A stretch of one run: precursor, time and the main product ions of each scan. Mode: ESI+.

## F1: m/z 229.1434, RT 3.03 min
229.142	100
216.065	28
76.026	27
181.952	22
121.032	21
110.101	19
201.066	19
219.108	19
214.000	18
136.115	17
186.962	16
213.007	15
143.172	15
186.981	10
213.120	7

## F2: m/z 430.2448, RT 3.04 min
430.248	100
216.124	99
147.048	27
159.065	26
349.908	25
242.133	24
283.052	22
177.075	22
330.201	22
332.025	21
159.084	21
229.111	21
115.040	20
84.045	20
123.115	20
255.157	20
428.732	20
370.887	19

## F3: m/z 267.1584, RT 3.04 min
267.160	100
181.123	42
233.163	37
261.016	34
198.779	32
91.056	27
250.118	27
256.942	26
194.998	23
249.111	20
245.048	18
196.180	16
207.097	15

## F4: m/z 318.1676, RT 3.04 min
318.166	100
261.000	10
304.973	10
86.099	9
153.083	9
291.972	8
257.156	8
111.046	7
197.073	7
146.061	7
299.255	7
250.920	7
256.009	7
283.933	7
299.169	6
213.009	6
272.161	6
273.060	6

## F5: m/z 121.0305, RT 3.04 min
121.029	100
104.010	42
97.026	23
88.026	22
93.030	20
102.032	20
117.072	18

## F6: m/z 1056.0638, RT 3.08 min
943.991	100
135.049	69
319.952	46
156.988	42
299.211	40
369.082	40
635.971	38
78.943	36
114.104	35
780.668	34
762.784	33
739.174	32
921.996	32
530.712	31
912.677	31
966.101	31
946.867	30
240.080	29

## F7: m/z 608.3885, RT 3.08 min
450.852	100
325.910	98
443.044	89
332.213	81
454.937	81
606.214	81
381.981	79
357.103	74
476.833	74
133.087	72
440.436	70
569.436	68
306.813	64
343.339	64
564.152	62
330.016	58
197.120	57
463.015	57

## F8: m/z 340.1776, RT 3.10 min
340.179	100
338.108	7
176.990	6
337.673	6
270.323	5
331.170	5
338.166	5
151.094	5
282.959	5
123.033	5
144.073	5
297.116	5
262.983	4
245.079	4
177.117	4
330.190	4
224.945	4
89.059	4

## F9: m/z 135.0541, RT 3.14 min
135.055	100
86.059	24
86.828	22

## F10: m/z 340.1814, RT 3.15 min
340.178	100
304.084	30
89.057	23
187.852	23
263.102	23
133.083	19
225.085	19
302.080	19
281.135	16
323.248	15
300.130	14
338.111	13
336.387	7
229.150	3
257.845	3

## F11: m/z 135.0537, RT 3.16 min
135.053	100
116.144	12
124.995	4

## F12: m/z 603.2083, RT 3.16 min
603.207	100
600.690	14
427.287	13
596.576	10
543.154	10
570.537	10
258.880	9
396.027	9
420.147	9
451.988	9
483.671	9
513.678	9
245.054	8
269.979	8
361.116	8
337.172	7
457.736	7
475.205	7

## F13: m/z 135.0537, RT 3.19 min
135.053	100
97.026	15
111.898	14
96.059	13
125.033	13
99.973	11
90.071	9

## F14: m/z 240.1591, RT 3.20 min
240.162	100
129.046	35
210.018	34
107.081	28
121.082	20
230.156	10

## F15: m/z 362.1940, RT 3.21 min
362.191	100
89.059	15
348.964	9
360.187	9
337.070	8
304.092	8
130.092	8
344.051	8
205.079	7
354.671	7
308.918	7
303.159	7
351.234	7
100.996	7
239.876	7
360.249	7
351.711	6
331.199	6

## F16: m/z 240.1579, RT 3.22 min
240.157	100
205.133	35
181.128	27
206.034	25
85.100	23
216.943	16
221.191	9
180.823	8
236.011	5

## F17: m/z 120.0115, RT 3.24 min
120.012	100
78.987	35
96.995	30
101.945	29
88.989	28
88.867	20

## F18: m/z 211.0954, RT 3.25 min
211.097	100
175.114	19
181.083	17
204.131	16

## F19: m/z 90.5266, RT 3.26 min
88.021	100
79.017	18

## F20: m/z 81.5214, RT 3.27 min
79.016	100
79.097	19

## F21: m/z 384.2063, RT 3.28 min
384.205	100
221.140	19
177.116	18
133.089	16
133.106	12
181.967	12
382.658	11
271.033	10
199.133	10
345.014	9
381.697	9
178.116	9
359.210	9
144.080	9
232.025	9
164.107	8
360.965	8
299.056	8

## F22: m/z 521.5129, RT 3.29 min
498.494	100
462.019	53
454.712	51
498.991	43
510.007	40
354.829	39
397.731	39
507.987	39
267.157	32
360.036	32
462.562	32
507.494	32
504.224	31
89.059	31
314.123	28
373.005	28
485.852	28
394.877	26

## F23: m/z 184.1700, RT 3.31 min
184.170	100
181.110	32
127.090	21
127.113	20
116.970	19
174.107	19
125.985	18
74.988	18
97.967	18
143.994	18
167.107	18
164.969	17
132.139	16
131.851	11
149.093	10
98.985	8
156.973	8

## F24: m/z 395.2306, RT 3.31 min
166.088	100
395.227	84
188.104	83
232.131	56
352.428	56
210.114	53
133.082	46
89.060	43
144.077	43
254.144	42
391.182	41
393.286	40
193.067	39
313.218	38
384.730	37
277.164	36
335.178	36
354.997	35

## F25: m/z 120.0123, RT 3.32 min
120.012	100
116.002	39
101.950	36
96.993	33

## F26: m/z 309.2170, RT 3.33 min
309.217	100
184.172	41
251.210	34
289.138	25
206.148	23
205.871	15
252.207	15
171.092	15
150.066	15
126.052	14
163.196	14
263.245	14
280.175	14
291.139	14
291.188	14
250.071	14
268.062	13
109.064	12

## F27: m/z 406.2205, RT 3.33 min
406.219	100
199.139	22
282.060	22
351.424	19
243.165	18
211.969	17
313.197	17
155.085	17
297.185	16
218.110	16
298.138	16
133.086	15
355.050	15
326.370	15
389.151	15
168.103	14
105.068	13
365.100	13

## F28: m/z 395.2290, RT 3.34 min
232.128	100
210.114	53
339.965	52
316.844	46
313.144	43
347.198	43
252.217	42
342.102	42
378.270	42
89.078	40
89.057	38
285.178	38
298.674	38
330.157	37
386.691	37
393.219	37
149.132	36
156.919	36

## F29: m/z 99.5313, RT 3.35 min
88.022	100
97.027	54
79.016	42
80.993	30

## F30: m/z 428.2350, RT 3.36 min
428.231	100
425.718	28
426.206	14
295.698	13
304.123	13
320.689	13
413.100	13
417.245	13
342.194	13
425.751	12
232.119	12
399.904	11
335.021	11
410.835	11
417.729	11
425.287	11
209.088	11
331.173	11

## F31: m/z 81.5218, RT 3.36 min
79.016	100
79.166	17

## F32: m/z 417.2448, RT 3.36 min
188.103	100
133.085	84
233.078	67
265.179	64
210.125	60
415.210	53
241.030	51
240.126	48
381.033	46
155.098	45
375.039	45
235.080	43
107.069	43
299.916	41
234.080	39
307.130	38
393.206	38
395.383	38

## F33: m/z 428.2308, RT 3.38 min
428.233	100
322.215	26
417.235	26
177.109	26
210.113	23
195.106	23
331.170	23
386.253	23
388.912	23
362.853	20
205.127	19
425.218	19
425.716	19
287.176	19
87.043	18
225.145	18
151.042	17
233.959	17

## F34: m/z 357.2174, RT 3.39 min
250.162	100
223.831	68
262.184	62
321.127	62
81.036	61
331.992	61
243.866	60
265.158	58
305.161	58
163.074	53
241.088	49
263.164	49
329.886	49
181.051	45
323.148	43
355.282	43
282.023	40
340.126	40

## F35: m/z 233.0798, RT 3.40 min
233.080	100
210.067	52
164.046	50
211.992	42
132.039	38
215.064	35
205.010	32
197.031	31
167.974	30
222.035	25
229.991	24
170.017	10
220.145	8

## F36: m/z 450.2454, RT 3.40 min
450.245	100
447.731	33
133.094	24
404.147	22
439.243	22
429.960	20
89.061	19
359.263	18
169.071	17
413.861	17
182.058	16
392.308	16
245.092	16
354.881	16
395.723	15
265.110	14
410.751	14
388.912	13

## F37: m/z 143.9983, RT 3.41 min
122.020	100
121.967	86
125.987	53
131.959	48
84.957	44
103.953	28
106.962	7

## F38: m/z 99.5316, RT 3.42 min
99.531	100
97.028	53
88.517	35
90.464	11

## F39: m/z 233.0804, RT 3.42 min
233.080	100
135.052	12
152.945	10
212.009	6
193.969	6
222.088	4

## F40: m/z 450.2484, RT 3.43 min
450.243	100
439.237	11
168.103	11
89.061	11
439.777	10
164.107	9
418.404	9
133.095	8
448.234	8
333.105	8
364.940	8
394.205	8
131.067	8
194.119	8
295.155	8
358.852	7
117.097	7
301.134	7

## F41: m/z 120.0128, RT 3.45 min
120.010	100
84.961	30
78.980	22

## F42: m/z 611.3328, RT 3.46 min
611.328	100
133.086	28
609.799	28
287.042	28
424.099	28
608.813	27
510.052	26
327.193	25
172.111	25
297.257	25
453.220	25
518.952	25
364.834	22
491.061	22
111.075	21
482.273	21
387.223	21
251.182	20

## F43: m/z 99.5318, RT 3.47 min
88.024	100
98.028	82
79.018	69
97.028	62

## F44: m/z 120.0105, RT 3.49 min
120.011	100
78.983	27
106.034	27
97.030	22
102.010	19

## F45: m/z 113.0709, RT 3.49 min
86.062	100
102.008	48
97.989	47
95.026	42
87.071	39
113.072	36
83.999	6

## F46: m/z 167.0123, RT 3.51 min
125.988	100
151.038	43
162.009	43
84.961	37
109.095	37
108.038	36
102.973	32
133.970	32
85.963	29
143.997	18
92.877	18

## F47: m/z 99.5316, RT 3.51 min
88.023	100

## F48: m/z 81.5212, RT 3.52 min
79.016	100

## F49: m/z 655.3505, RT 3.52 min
655.357	100
395.027	63
319.078	58
89.059	53
392.805	51
339.059	50
265.175	49
508.884	47
437.224	43
535.070	42
651.707	41
628.795	40
411.170	39
465.102	39
536.372	39
627.698	38
423.788	37
371.033	34

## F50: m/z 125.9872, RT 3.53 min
84.957	100
124.057	65
124.041	62
118.856	47

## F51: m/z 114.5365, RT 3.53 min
87.058	100

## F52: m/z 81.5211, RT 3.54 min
79.017	100

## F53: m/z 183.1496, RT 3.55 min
156.138	100
159.970	80
141.954	67
183.147	59
156.167	46
148.979	42
101.945	40
155.983	38
115.968	37
89.939	36
143.001	34
160.983	34
119.958	33
156.963	29
133.970	28
97.969	26

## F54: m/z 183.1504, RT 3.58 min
141.956	100
183.151	97
159.971	49
125.985	38
124.975	35
156.141	35
85.071	32
167.107	32
96.995	31
139.056	31
172.064	31
177.114	31
133.991	30
143.129	30
143.994	30
157.969	28
151.067	27
101.949	25

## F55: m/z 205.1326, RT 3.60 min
205.131	100
176.060	46
182.050	45
167.071	32
149.091	30
141.007	21
183.998	20
145.118	16

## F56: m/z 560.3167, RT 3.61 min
253.086	100
390.353	76
238.944	73
188.108	71
517.938	67
508.149	65
527.299	63
404.847	61
417.169	61
549.316	61
378.371	60
530.914	60
543.299	60
457.149	59
532.266	59
177.108	57
458.865	57
203.075	56

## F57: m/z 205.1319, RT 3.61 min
205.134	100
136.930	32
178.124	32
145.927	25
171.102	24
143.105	16
196.127	14

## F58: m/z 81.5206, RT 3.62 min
79.017	100
79.518	59

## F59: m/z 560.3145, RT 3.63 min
199.127	100
216.100	69
168.113	61
243.168	51
530.923	51
374.227	49
430.100	47
188.114	46
132.100	44
331.163	43
549.827	43
558.333	42
133.090	41
430.202	41
177.825	40
464.896	40
532.858	40
541.006	37

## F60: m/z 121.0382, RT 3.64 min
108.541	100

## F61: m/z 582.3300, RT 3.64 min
582.322	100
89.062	54
485.094	48
580.793	48
465.170	47
530.607	43
483.295	41
405.924	36
367.364	34
472.431	34
576.200	34
352.887	32
311.247	28
198.110	25
171.108	24
502.056	24
479.107	22
162.078	21

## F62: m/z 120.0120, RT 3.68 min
120.013	100
116.530	51
102.018	41
84.955	18

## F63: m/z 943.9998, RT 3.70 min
943.994	100
511.914	26
562.289	25
799.588	22
702.093	22
107.966	21
617.259	19
627.041	17
705.386	16
341.066	15
614.012	15
724.171	14
221.082	14
904.974	14
855.582	13
298.046	13
351.943	13
700.040	13

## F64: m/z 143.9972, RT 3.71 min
84.959	100
131.962	61
122.021	43
140.027	41
121.967	34
125.981	34
103.960	32

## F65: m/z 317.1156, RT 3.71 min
317.118	100
277.062	41
252.094	39
251.097	34
221.816	33
129.055	31
123.084	30
315.170	28
288.108	27
219.022	25
295.124	25
180.957	24
276.929	24
315.115	23
205.125	23
206.029	19
295.921	19
258.980	16

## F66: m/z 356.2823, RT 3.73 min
356.282	100
219.108	37
283.970	30
276.149	27
229.066	27
316.115	27
154.158	26
245.983	26
216.194	25
331.210	24
295.111	23
287.059	22
276.953	22
320.212	22
143.070	20
153.130	20
227.069	20
335.072	12

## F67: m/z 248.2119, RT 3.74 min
248.211	100
135.057	31
102.090	21
128.951	19
123.115	19
244.942	18
170.957	17
231.169	17
177.086	15
211.948	13
98.095	12
183.018	12
167.992	8

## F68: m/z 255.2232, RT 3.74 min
255.221	100
216.121	11
214.947	10
250.052	10
107.087	10
235.123	9
98.097	8
115.075	8
216.267	8
243.224	7
159.121	6
236.962	6
214.015	6
204.007	5
183.910	3

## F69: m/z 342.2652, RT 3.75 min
342.264	100
251.043	23
296.105	22
105.035	22
95.083	18
255.188	17
333.686	17
302.080	16
123.113	15
322.051	15
190.994	14
325.175	14
205.102	13
140.144	13
135.049	10
325.203	10
149.047	5
285.282	4

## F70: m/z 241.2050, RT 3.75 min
241.203	100
123.116	19
229.964	12
234.245	11
152.950	11
186.128	11
198.953	10
135.117	9
232.083	9
113.063	9
214.926	7
86.103	7
215.034	4

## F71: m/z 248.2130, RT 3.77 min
248.212	100
81.071	26
123.122	23
184.974	21
135.051	21
140.147	20
197.098	18
245.014	18
235.114	14
209.005	13
156.026	11
135.010	11
206.020	4

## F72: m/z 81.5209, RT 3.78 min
79.015	100

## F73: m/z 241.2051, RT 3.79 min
241.204	100
82.026	13
233.193	13
198.962	11
123.115	10
216.967	10
111.078	8
157.078	8
176.959	8
197.022	8
152.953	7
178.167	6
205.116	6
223.127	6
221.064	4
123.135	3

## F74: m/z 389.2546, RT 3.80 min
389.249	100
361.680	39
369.193	33
353.276	26
387.237	25
184.042	25
346.080	25
193.095	24
387.662	23
373.163	23
109.064	22
160.136	22
305.172	22
306.093	22
322.909	22
364.412	21
387.713	21
149.023	19

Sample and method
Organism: Homo sapiens
Acquired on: maXis
This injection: material: hand skin swab; method: C18 reverse phase, ESI positive, maXis; clinical group: healthy; extract: ethanol-water (1:1)
Data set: Trace detection of skin molecules on objects Volunteers 1-11 MS/MS Data
Accession: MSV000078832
